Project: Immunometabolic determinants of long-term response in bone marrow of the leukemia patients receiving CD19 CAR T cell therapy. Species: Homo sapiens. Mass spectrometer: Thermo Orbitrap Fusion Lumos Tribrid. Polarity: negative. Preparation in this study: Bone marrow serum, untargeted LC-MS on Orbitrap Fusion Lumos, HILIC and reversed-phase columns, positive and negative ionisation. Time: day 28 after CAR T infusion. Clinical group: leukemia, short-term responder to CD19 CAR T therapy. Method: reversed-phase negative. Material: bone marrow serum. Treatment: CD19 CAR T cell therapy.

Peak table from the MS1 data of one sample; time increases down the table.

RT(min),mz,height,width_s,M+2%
11.65,187.0612,3.7e5,6,-
11.65,243.0874,3.5e5,4,-
11.65,525.0559,3.1e5,6,-
11.66,557.4576,1.2e6,5,-
11.66,501.3951,1.2e6,4,-
11.66,245.1030,1.1e6,5,-
11.66,157.0506,5.7e5,5,-
11.66,592.4669,4.8e5,8,-
11.66,229.1082,4.1e5,4,-
11.66,576.4714,3.8e5,3,-
11.66,359.2077,3.6e5,4,-
11.66,536.9996,3.3e5,5,-
11.66,231.0874,3.2e5,4,-
11.66,271.2278,3.2e5,2,-
11.66,494.9907,2.9e5,7,-
11.66,273.0979,2.7e5,3,-
11.67,159.0663,3.5e5,7,-
11.67,531.0467,3.2e5,6,-
11.68,567.4631,6.3e5,12,-
11.68,572.9991,2.9e5,7,-
11.69,277.0100,2.8e5,10,-
11.70,623.0167,2.7e5,5,-
11.71,491.3745,1.1e6,3,-
11.71,173.0031,4.3e5,70,-
11.71,424.0112,2.3e5,5,-
11.72,515.0340,2.8e5,5,-
11.72,545.0438,2.6e5,6,-
11.72,320.9795,2.5e5,6,-
11.74,475.3795,3.1e5,3,-
11.75,545.4212,4.6e5,2,-
11.75,605.0055,2.6e5,12,-
11.75,504.9932,2.3e5,3,-
11.76,441.3954,5.6e5,2,-
11.77,493.3900,3.2e5,4,-
11.78,280.9844,7.6e5,77,-
11.78,665.0425,2.6e5,4,-
11.79,344.9798,5.3e5,75,-
11.79,615.4612,4.9e5,18,-
11.79,210.9997,4.8e5,86,-
11.79,651.0275,3.4e5,12,-
11.79,307.0190,3.2e5,14,-
11.79,236.9793,2.9e5,13,-
11.80,573.4526,8.6e5,11,-
11.80,423.3849,5.0e5,2,-
11.80,421.0296,2.9e5,21,-
11.80,219.0051,2.4e5,6,-
11.85,559.4731,2.6e5,4,-
11.88,521.4212,5.8e5,25,-
11.89,645.0200,3.0e5,15,-
11.91,304.9850,5.9e5,111,-
11.91,493.0496,4.2e5,36,-
11.91,503.4109,3.4e5,9,-
11.91,317.0231,2.9e5,23,-
11.92,376.9857,1.0e6,110,-
11.92,691.0425,5.4e5,7,-
11.92,659.0362,4.5e5,8,-
11.92,641.0457,4.3e5,19,-
11.92,621.0390,4.1e5,5,-
11.92,212.9976,3.8e5,65,-
11.92,693.0370,3.7e5,10,-
11.92,603.0099,3.6e5,24,-
11.92,503.0345,3.5e5,13,-
11.92,231.9317,3.4e5,25,-
11.92,587.0363,3.4e5,11,-
11.92,216.9895,3.4e5,10,-
11.92,130.9290,3.3e5,12,-
11.92,589.0125,3.2e5,8,-
11.92,637.0339,3.1e5,6,-
11.92,243.0061,3.1e5,28,-
11.92,575.0354,3.1e5,8,-
11.92,117.9190,3.1e5,5,-
11.92,541.0509,3.1e5,5,-
11.92,427.0402,3.0e5,4,-
11.92,591.0487,2.8e5,22,-
11.92,671.0362,2.7e5,6,-
11.93,134.8946,1.1e6,4,-
11.93,102.9320,3.8e5,8,-
11.93,553.0320,3.6e5,6,-
11.93,128.9285,3.4e5,51,-
11.93,423.0269,3.2e5,36,-
11.93,424.0115,2.8e5,12,-
11.93,224.9984,2.6e5,11,-
11.94,605.0268,4.9e5,31,-
11.94,655.0249,4.6e5,4,-
11.94,639.0287,4.4e5,18,-
11.94,521.0439,3.9e5,21,-
11.94,441.0365,3.6e5,21,-
11.94,531.0469,3.5e5,28,-
11.94,625.0504,3.4e5,11,-
11.94,599.0156,3.4e5,13,-
11.94,395.0331,3.3e5,13,-
11.94,593.0060,3.1e5,12,-
11.95,591.0285,3.5e5,12,-
11.95,647.0152,3.3e5,21,-
11.96,307.0189,3.2e5,33,-
11.97,557.4580,6.0e5,6,-
11.97,515.0337,2.6e5,9,-
12.00,579.0091,3.1e5,19,-
12.00,297.0168,2.5e5,4,-
12.01,581.0447,3.9e5,19,-
12.01,159.0663,2.6e5,8,-
12.02,575.0538,2.7e5,4,-
12.06,593.0059,3.0e5,4,-
12.06,553.0320,2.5e5,7,-
12.06,488.0237,2.4e5,5,-
12.07,157.0506,2.7e5,24,-
12.09,675.0466,2.7e5,4,-
12.11,435.9581,9.8e5,8,-
12.11,130.9290,2.5e5,12,-
12.12,286.9762,2.9e5,12,-
12.12,575.0353,2.6e5,6,-
12.12,200.8589,2.3e5,8,-
12.13,617.4770,6.3e5,14,-
12.14,577.4837,2.4e5,5,-
12.15,581.0445,3.4e5,13,-
12.15,196.9844,2.7e5,8,-
12.15,296.9803,2.3e5,7,-
12.16,541.0507,3.9e5,3,-
12.16,258.9814,3.7e5,36,-
12.16,593.0249,3.5e5,14,-
12.16,537.0383,2.5e5,4,-
12.17,709.0326,2.8e5,4,-
12.18,605.0058,3.0e5,10,-
12.18,503.0341,2.8e5,3,-
12.18,216.9894,2.7e5,16,-
12.18,455.0335,2.6e5,9,-
12.19,647.0149,3.3e5,7,-
12.20,589.0129,3.6e5,19,-
12.20,597.5021,3.2e5,9,-
12.20,421.0294,3.2e5,18,-
12.20,637.0120,3.2e5,4,-
12.20,132.9907,3.0e5,24,-
12.20,667.0226,2.8e5,6,-
12.20,428.9809,2.7e5,8,-
12.21,573.4526,6.2e5,4,-
12.21,587.0364,3.3e5,15,-
12.21,488.0236,3.2e5,4,-
12.21,549.4528,3.1e5,12,-
12.21,677.0263,3.1e5,8,-
12.21,562.9958,3.1e5,14,-
12.21,456.0176,3.0e5,7,-
12.22,290.9878,6.2e5,111,-
12.22,424.0114,2.6e5,8,-
12.22,174.9988,2.5e5,15,-
12.24,691.0432,2.4e5,7,-
12.25,474.9841,2.4e5,2,-
12.26,322.9772,3.2e5,19,-
12.26,484.0121,2.9e5,4,-
12.28,342.9828,8.1e5,36,-
12.28,312.8365,3.3e5,8,-
12.28,308.9789,2.8e5,8,-
12.28,200.8589,2.7e5,6,-
12.29,320.9792,3.1e5,17,-
12.29,130.9290,2.4e5,4,-
12.30,277.1444,1.1e6,7,-
12.30,411.3849,5.9e5,3,-
12.30,310.8387,3.5e5,9,-
12.30,472.9872,2.7e5,8,-
12.32,159.0663,2.5e5,3,-
12.34,495.4423,3.6e5,4,-
12.34,394.9773,2.7e5,5,-
12.34,456.0175,2.5e5,4,-
12.35,605.0059,2.9e5,7,-
12.35,579.0095,2.6e5,6,-
12.35,576.4721,2.4e5,5,-
12.37,591.3910,7.7e5,7,-
12.37,577.4834,3.5e5,11,-
12.40,609.0185,3.6e5,5,-
12.40,423.0269,2.7e5,11,-
12.41,372.9742,3.5e5,19,-
12.42,176.9980,1.1e6,79,-
12.42,286.9761,9.3e5,8,-
12.42,441.0365,3.0e5,9,-
12.42,285.0164,3.0e5,7,-
12.42,253.0103,3.0e5,19,-
12.42,523.0405,2.9e5,4,-
12.43,575.0537,3.2e5,6,-
12.43,158.9875,2.9e5,28,-
12.44,673.3941,3.4e5,2,-
12.44,641.0458,3.0e5,17,-
12.44,689.0252,2.9e5,4,-
12.45,310.9774,6.1e5,8,-
12.45,621.0388,4.2e5,36,-
12.45,308.9790,2.5e5,8,-
12.45,174.9988,2.4e5,5,-
12.47,348.9917,8.4e5,125,-
12.47,516.0184,2.8e5,3,-
12.48,537.0380,3.6e5,5,-
12.48,831.5959,3.1e5,7,-
12.50,320.9791,3.8e5,7,-
12.50,334.9772,3.2e5,14,-
12.50,454.9772,2.9e5,8,-
12.50,132.9907,2.8e5,8,-
12.51,669.0416,3.7e5,4,-
12.51,631.0044,3.4e5,5,-
12.51,545.0439,2.9e5,9,-
12.52,425.0054,8.8e5,112,-
12.52,581.5268,4.5e5,9,-
12.54,503.0340,3.1e5,11,-
12.57,384.9928,1.2e6,111,-
